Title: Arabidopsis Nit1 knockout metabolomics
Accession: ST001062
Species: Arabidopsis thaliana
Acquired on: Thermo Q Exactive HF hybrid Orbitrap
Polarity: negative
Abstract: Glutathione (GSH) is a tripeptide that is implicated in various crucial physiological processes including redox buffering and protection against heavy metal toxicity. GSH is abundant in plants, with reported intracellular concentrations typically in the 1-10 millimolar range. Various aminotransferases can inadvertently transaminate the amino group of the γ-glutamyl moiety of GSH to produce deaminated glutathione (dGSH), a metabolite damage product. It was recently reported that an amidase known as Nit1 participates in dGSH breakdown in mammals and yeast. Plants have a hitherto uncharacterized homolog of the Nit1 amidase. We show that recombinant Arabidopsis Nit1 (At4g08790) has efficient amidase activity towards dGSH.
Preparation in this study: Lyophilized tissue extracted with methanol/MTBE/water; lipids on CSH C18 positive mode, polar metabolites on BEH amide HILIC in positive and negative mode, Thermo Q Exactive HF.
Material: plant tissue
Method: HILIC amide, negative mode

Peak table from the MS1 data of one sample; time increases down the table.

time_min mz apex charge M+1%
8.68 286.974 3.6e5 - -
8.69 114.055 4.4e5 - -
8.69 100.932 3.5e5 - -
8.69 231.023 5.6e5 - -
8.70 343.124 9.6e5 - -
8.70 321.142 8.9e5 - -
8.70 219.098 6.2e5 - -
8.70 158.045 6.2e5 - -
8.70 227.115 5.9e5 - -
8.70 209.030 5.7e5 - -
8.70 272.065 5.0e5 - -
8.70 280.104 4.8e5 - -
8.70 132.986 3.9e5 - -
8.70 217.083 3.9e5 - -
8.70 96.044 3.5e5 - -
8.70 218.067 3.4e5 - -
8.70 118.997 3.0e5 - -
8.70 286.105 2.7e5 - -
8.71 278.052 2.1e6 1 14
8.71 193.035 1.0e6 1 11
8.71 371.166 9.9e5 - -
8.71 516.205 7.9e5 1 22
8.71 259.066 7.2e5 - -
8.71 88.987 6.0e5 - -
8.71 132.029 4.9e5 - -
8.71 133.020 4.8e5 - -
8.71 354.152 2.8e5 - -
8.71 218.030 2.7e5 - -
8.71 175.085 2.7e5 - -
8.71 311.109 2.7e5 - -
8.72 134.016 3.0e6 1 2
8.72 237.084 2.1e6 - -
8.72 242.052 1.8e6 1 8
8.72 248.077 1.4e6 1 11
8.72 112.984 4.0e5 - -
8.72 75.007 3.4e5 - -
8.72 242.076 3.0e5 - -
8.72 217.029 2.6e5 - -
8.72 251.041 2.2e6 1 8
8.72 133.008 4.2e5 - -
8.72 161.008 3.6e5 - -
8.73 104.034 8.6e5 - -
8.73 267.072 7.1e5 - -
8.73 389.145 6.3e5 - -
8.73 161.045 5.0e5 - -
8.73 241.047 3.8e5 - -
8.74 556.165 1.4e6 1 20
8.74 337.078 7.9e5 1 10
8.74 91.002 1.8e6 - -
8.74 101.023 8.5e5 - -
8.74 299.026 8.2e5 - -
8.74 429.105 6.9e5 - -
8.74 477.113 5.8e5 1 19
8.74 451.087 3.5e5 - -
8.74 403.054 2.8e5 - -
8.76 146.965 9.8e5 - -
8.79 133.040 2.8e5 - -
8.79 91.002 1.8e6 - -
8.79 254.015 5.1e5 - -
8.80 219.098 4.9e5 - -
8.81 131.045 3.8e6 1 5
8.81 104.034 3.0e6 1 4
8.81 269.088 2.5e6 1 9
8.81 129.018 1.8e6 1 4
8.81 115.002 1.8e6 - -
8.81 267.072 1.7e6 1 10
8.81 89.023 1.6e6 - -
8.81 101.023 1.3e6 - -
8.81 341.109 1.1e6 1 12
8.81 228.036 8.3e5 - -
8.81 173.008 8.2e5 1 7
8.81 105.018 6.5e5 - -
8.81 119.034 6.0e5 - -
8.81 154.998 5.4e5 - -
8.81 435.136 4.7e5 - -
8.81 164.056 4.6e5 - -
8.81 113.034 4.4e5 - -
8.81 358.158 4.3e5 - -
8.81 278.088 3.9e5 - -
8.81 113.023 3.7e5 - -
8.81 377.086 3.5e5 - -
8.81 88.039 3.0e5 - -
8.81 326.132 2.8e5 - -
8.81 403.109 2.5e5 - -
8.82 145.061 2.8e6 1 5
8.82 112.984 8.6e5 - -
8.82 118.050 7.2e5 - -
8.82 129.975 2.6e5 - -
8.83 104.034 2.4e6 1 5
8.84 171.006 3.3e6 1 4
8.84 224.077 8.7e5 - -
8.84 100.039 4.2e5 - -
8.84 160.061 3.0e5 - -
8.84 165.003 2.7e5 - -
8.85 387.115 3.9e6 1 15
8.86 112.984 7.5e5 - -
8.86 201.135 4.2e5 - -
8.86 475.131 3.1e5 1 20
8.86 175.072 2.5e5 - -
8.86 507.157 3.1e5 1 19
8.87 146.965 2.7e6 - -
8.87 250.018 6.6e5 1 8
8.89 217.991 1.1e6 1 7
8.89 254.015 4.4e5 1 7
8.90 317.055 2.3e6 1 9
8.90 167.996 2.5e5 - -
8.91 134.016 1.6e6 - -
8.91 239.077 1.0e6 1 8
8.91 299.100 1.0e6 1 13
8.91 406.121 8.7e5 1 15
8.91 164.056 2.9e5 - -
8.92 115.002 2.2e6 1 5
8.92 343.125 2.6e5 - -
8.92 133.018 2.5e5 - -
8.93 217.083 1.3e6 1 7
8.94 91.002 1.8e6 - -
8.94 469.089 7.9e5 1 20
8.94 243.018 6.8e5 - -
8.95 267.072 3.3e6 1 9
8.95 78.958 1.4e6 - -
8.95 112.984 4.7e5 - -
8.95 187.941 3.9e5 - -
8.95 330.068 3.3e5 - -
8.95 128.034 1.9e6 - -
8.95 231.931 1.0e6 - -
8.95 474.059 5.8e5 - -
8.95 89.023 4.4e5 - -
8.95 328.059 3.7e5 1 14
8.95 405.044 2.7e5 - -
8.97 249.055 5.1e5 - -
8.98 323.029 1.8e6 1 9
8.98 112.984 4.9e5 - -
8.98 229.083 2.6e5 - -
9.01 410.061 4.4e5 - -
9.01 327.056 3.3e5 - -
9.01 566.115 3.3e5 1 19
9.02 485.164 1.7e6 1 17
9.02 224.067 8.3e5 1 9
9.02 113.034 5.2e5 - -
9.02 507.145 4.9e5 1 20
9.02 264.060 4.6e5 - -
9.02 145.061 3.9e5 - -
9.03 276.073 4.5e5 1 16
9.05 391.110 5.1e5 1 12
9.06 433.120 3.2e5 - -
9.06 228.996 2.8e5 - -
9.06 217.007 5.7e5 - -
9.07 61.987 3.4e6 - -
9.08 134.042 1.3e6 - -
9.08 75.007 8.3e5 - -
9.08 278.052 7.3e5 - -
9.08 163.024 5.9e5 - -
9.08 177.040 4.5e5 - -
9.08 118.997 4.5e5 - -
9.08 88.987 3.9e5 - -
9.08 203.067 3.7e5 - -
9.08 234.025 2.9e5 - -
9.08 241.046 2.6e5 - -
9.08 207.051 3.8e6 1 8
9.08 287.050 3.8e6 1 7
9.08 114.018 2.2e6 - -
9.08 307.115 1.7e6 1 11
9.08 134.016 1.5e6 1 14
9.08 91.058 1.1e6 - -
9.08 193.035 1.0e6 - -
9.08 87.007 9.7e5 - -
9.08 275.041 9.1e5 - -
9.08 71.012 9.1e5 - -
9.08 251.041 8.9e5 - -
9.08 101.023 8.6e5 - -
9.08 175.024 7.6e5 - -
9.08 271.050 7.1e5 - -
9.08 209.030 6.3e5 - -
9.08 235.046 6.2e5 - -
9.08 335.026 6.1e5 - -
9.08 319.031 5.7e5 - -
9.08 303.024 5.7e5 - -
9.08 353.036 5.4e5 - -
9.08 415.055 5.1e5 - -
9.08 290.069 5.0e5 - -
9.08 89.023 4.8e5 - -
9.08 111.008 4.7e5 - -
9.08 301.020 4.5e5 - -
9.08 385.044 4.2e5 - -
9.08 202.035 3.8e5 - -
9.08 229.011 3.7e5 - -
9.08 218.012 3.6e5 - -
9.08 100.932 3.5e5 - -
9.08 133.902 3.2e5 - -
9.08 130.195 3.2e5 - -
9.08 231.955 3.1e5 - -
9.08 317.015 3.1e5 - -
9.08 291.036 3.0e5 - -
9.08 403.055 2.8e5 - -
9.08 293.099 2.8e5 - -
9.08 305.045 2.6e5 - -
9.08 308.099 2.5e5 - -
9.08 307.031 2.5e5 - -
9.08 273.025 2.5e5 - -
9.08 233.030 2.5e5 - -
